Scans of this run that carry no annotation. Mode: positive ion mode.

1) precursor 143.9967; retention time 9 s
strong (>30%): 84.960 120.024 122.019
medium (5-30%): 97.008 102.013 102.970 121.966
weak (<5%): 78.997 102.948 120.981

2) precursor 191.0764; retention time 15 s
strong (>30%): 191.077
medium (5-30%): 62.982 122.924 173.030 174.014 174.998
weak (<5%): 84.081 85.084 87.044 126.091 130.086 131.090 132.003 147.002

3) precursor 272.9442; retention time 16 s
strong (>30%): 90.977 214.006
medium (5-30%): 135.977 204.957 215.010
weak (<5%): 70.065 84.081 175.119 205.056

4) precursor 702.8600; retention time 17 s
strong (>30%): 90.977 158.964 226.951
medium (5-30%): 362.926
weak (<5%): 294.940

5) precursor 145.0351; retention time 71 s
strong (>30%): 122.019
medium (5-30%): 84.960 97.007 121.966
weak (<5%): 102.970

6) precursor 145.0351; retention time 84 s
strong (>30%): 122.019
medium (5-30%): 84.960 97.007 121.966
weak (<5%): 78.997 102.970 104.008

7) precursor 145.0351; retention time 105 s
strong (>30%): 122.019
medium (5-30%): 84.960 97.008 121.966
weak (<5%): 104.009

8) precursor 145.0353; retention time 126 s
strong (>30%): 122.019
medium (5-30%): 84.960 97.008 104.009 121.966
weak (<5%): 62.929

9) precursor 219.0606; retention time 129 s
strong (>30%): 219.060
medium (5-30%): 62.982 133.024 149.019
weak (<5%): 184.916

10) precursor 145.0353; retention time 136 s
strong (>30%): 122.019
medium (5-30%): 84.960 97.007 121.966
weak (<5%): 62.929 78.997 104.009 120.023 128.049

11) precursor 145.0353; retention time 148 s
strong (>30%): 122.019
medium (5-30%): 84.960 97.007 121.966
weak (<5%): 62.929

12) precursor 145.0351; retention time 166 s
strong (>30%): 122.019
medium (5-30%): 84.960 97.007 121.966
weak (<5%): 62.929 104.009 117.070

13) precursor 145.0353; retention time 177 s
strong (>30%): 122.019
medium (5-30%): 84.960 97.008 121.966
weak (<5%): 62.929 78.997 103.956 104.009 105.070 117.070 130.078

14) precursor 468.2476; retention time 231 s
strong (>30%): 344.173
medium (5-30%): 285.159 343.165 345.176 468.248
weak (<5%): 174.850 205.033

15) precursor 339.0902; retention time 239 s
strong (>30%): 90.977 271.102
medium (5-30%): 87.977 293.084 311.095
weak (<5%): 62.982

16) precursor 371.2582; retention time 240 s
strong (>30%): 353.247 371.260
medium (5-30%): 81.070 95.086 105.070 145.101 147.117 157.102 159.117 173.132 197.133 211.149 301.157 335.236

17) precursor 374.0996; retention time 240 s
strong (>30%): 333.073 351.083
medium (5-30%): 64.978 352.090
weak (<5%): 62.982 68.014 99.081 100.041

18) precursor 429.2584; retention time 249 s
strong (>30%): 429.258
medium (5-30%): 51.006 61.007 95.085 107.085 121.101 141.910 233.016 259.218 372.438

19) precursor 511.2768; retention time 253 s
strong (>30%): 62.982 105.004 127.969 232.122 286.099 311.095
medium (5-30%): 87.977 102.974 110.120 120.065 187.018 285.117 371.258 372.261

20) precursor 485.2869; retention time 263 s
strong (>30%): 485.280
medium (5-30%): 246.980 364.208 467.273

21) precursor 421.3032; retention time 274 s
strong (>30%): 315.166 421.303
weak (<5%): 148.073 185.169 190.082 315.200 316.171

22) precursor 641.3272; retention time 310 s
strong (>30%): 212.066 224.066 337.148
medium (5-30%): 165.930 315.165 334.976 349.148 625.614
weak (<5%): 54.967 57.968

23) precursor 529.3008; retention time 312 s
strong (>30%): 180.102 404.217
medium (5-30%): 303.169 334.139 405.221
weak (<5%): 97.949 124.075 181.105 221.092 310.098 351.279 509.600

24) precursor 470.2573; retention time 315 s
strong (>30%): 447.241
medium (5-30%): 429.232 448.244
weak (<5%): 58.970 80.948 161.004 198.136 355.214

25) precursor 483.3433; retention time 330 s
strong (>30%): 483.347
medium (5-30%): 312.289
weak (<5%): 65.981 194.913

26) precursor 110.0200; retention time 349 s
strong (>30%): 87.004
medium (5-30%): 67.054 77.999 96.009
weak (<5%): 72.937 81.070 90.948

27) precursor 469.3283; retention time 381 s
strong (>30%): 469.327
medium (5-30%): 59.080 73.874 79.076 93.991 123.044 264.190 284.312 374.400

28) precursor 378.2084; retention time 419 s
strong (>30%): 337.182 355.192
medium (5-30%): 134.893 200.071 333.150 335.166 338.185

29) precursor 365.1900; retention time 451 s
strong (>30%): 301.145 319.155
medium (5-30%): 73.935 270.002 279.104 281.120 299.128 301.172 319.125 320.159 353.430

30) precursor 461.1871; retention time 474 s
strong (>30%): 325.211
medium (5-30%): 80.948 90.977 165.091 326.215
weak (<5%): 103.944 176.876 401.901

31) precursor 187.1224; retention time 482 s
strong (>30%): 187.123
medium (5-30%): 88.022 122.964
weak (<5%): 54.970 145.101 145.981

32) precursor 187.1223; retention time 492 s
strong (>30%): 187.122
medium (5-30%): 88.021 122.965
weak (<5%): 154.955 156.937

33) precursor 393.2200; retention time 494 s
strong (>30%): 309.150 329.177 347.188
medium (5-30%): 307.134 311.165 327.161 330.180
weak (<5%): 55.987 378.457 386.400

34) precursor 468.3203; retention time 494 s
strong (>30%): 468.320
medium (5-30%): 319.261
weak (<5%): 168.125 208.902 341.999

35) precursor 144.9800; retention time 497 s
strong (>30%): 121.966
medium (5-30%): 62.929 103.955
weak (<5%): 144.982

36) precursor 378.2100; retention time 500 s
strong (>30%): 335.166 337.182 355.192
medium (5-30%): 333.153 336.169 338.187
weak (<5%): 143.019 337.218

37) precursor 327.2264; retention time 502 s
strong (>30%): 327.226
medium (5-30%): 98.039 285.297

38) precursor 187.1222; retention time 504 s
strong (>30%): 187.123
medium (5-30%): 88.022 122.964
weak (<5%): 70.989 74.961 160.824

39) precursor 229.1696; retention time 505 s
strong (>30%): 229.169
weak (<5%): 76.913

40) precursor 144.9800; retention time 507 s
strong (>30%): 121.966
medium (5-30%): 62.929 103.955
weak (<5%): 144.982

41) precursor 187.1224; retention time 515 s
strong (>30%): 187.122
medium (5-30%): 88.021 122.964
weak (<5%): 62.950 145.981

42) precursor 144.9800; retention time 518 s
strong (>30%): 121.966
medium (5-30%): 62.929 103.955
weak (<5%): 144.982

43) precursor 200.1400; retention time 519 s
strong (>30%): 74.097 117.959 200.143
medium (5-30%): 90.976 135.970
weak (<5%): 64.978 100.075 158.153 160.958

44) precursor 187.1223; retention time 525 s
strong (>30%): 187.122
medium (5-30%): 88.021 122.964
weak (<5%): 94.112 145.980

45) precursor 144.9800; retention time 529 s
strong (>30%): 121.966
medium (5-30%): 62.929 103.955
weak (<5%): 144.982

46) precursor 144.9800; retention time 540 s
strong (>30%): 121.966
medium (5-30%): 62.929 103.955 144.982
weak (<5%): 120.965

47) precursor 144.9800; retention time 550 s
strong (>30%): 121.966
medium (5-30%): 62.929 103.955
weak (<5%): 120.965 144.982

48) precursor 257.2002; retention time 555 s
strong (>30%): 257.200
medium (5-30%): 87.977 173.988
weak (<5%): 117.962 179.968 196.876 204.184

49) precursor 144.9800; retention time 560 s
strong (>30%): 121.966
medium (5-30%): 62.929 103.955
weak (<5%): 144.982

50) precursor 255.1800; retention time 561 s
strong (>30%): 54.020 78.100 245.163

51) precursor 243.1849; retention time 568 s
strong (>30%): 243.185
weak (<5%): 53.026 58.005 69.897 109.905 216.024

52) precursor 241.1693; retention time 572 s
strong (>30%): 241.169
weak (<5%): 85.871

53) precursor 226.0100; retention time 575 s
strong (>30%): 55.055 69.070 91.054 139.127

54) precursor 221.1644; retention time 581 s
strong (>30%): 221.165
medium (5-30%): 162.128

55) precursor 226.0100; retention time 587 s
strong (>30%): 73.945 83.085 91.054 97.101 150.869

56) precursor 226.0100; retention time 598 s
strong (>30%): 50.046 177.071 178.193

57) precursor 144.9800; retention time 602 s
strong (>30%): 121.966
medium (5-30%): 62.929 103.955
weak (<5%): 144.982

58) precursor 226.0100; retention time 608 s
strong (>30%): 52.921 136.975

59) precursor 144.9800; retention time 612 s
strong (>30%): 121.966
medium (5-30%): 62.929 103.956 144.982

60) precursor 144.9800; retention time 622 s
strong (>30%): 121.966
medium (5-30%): 62.929 103.955
weak (<5%): 144.982

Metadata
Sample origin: Rattus
Instrument: Q Exactive
Preparation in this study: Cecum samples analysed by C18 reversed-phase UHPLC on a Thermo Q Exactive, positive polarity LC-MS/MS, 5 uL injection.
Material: cecum
Method: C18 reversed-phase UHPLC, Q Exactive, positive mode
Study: SEED - Rat Cecum
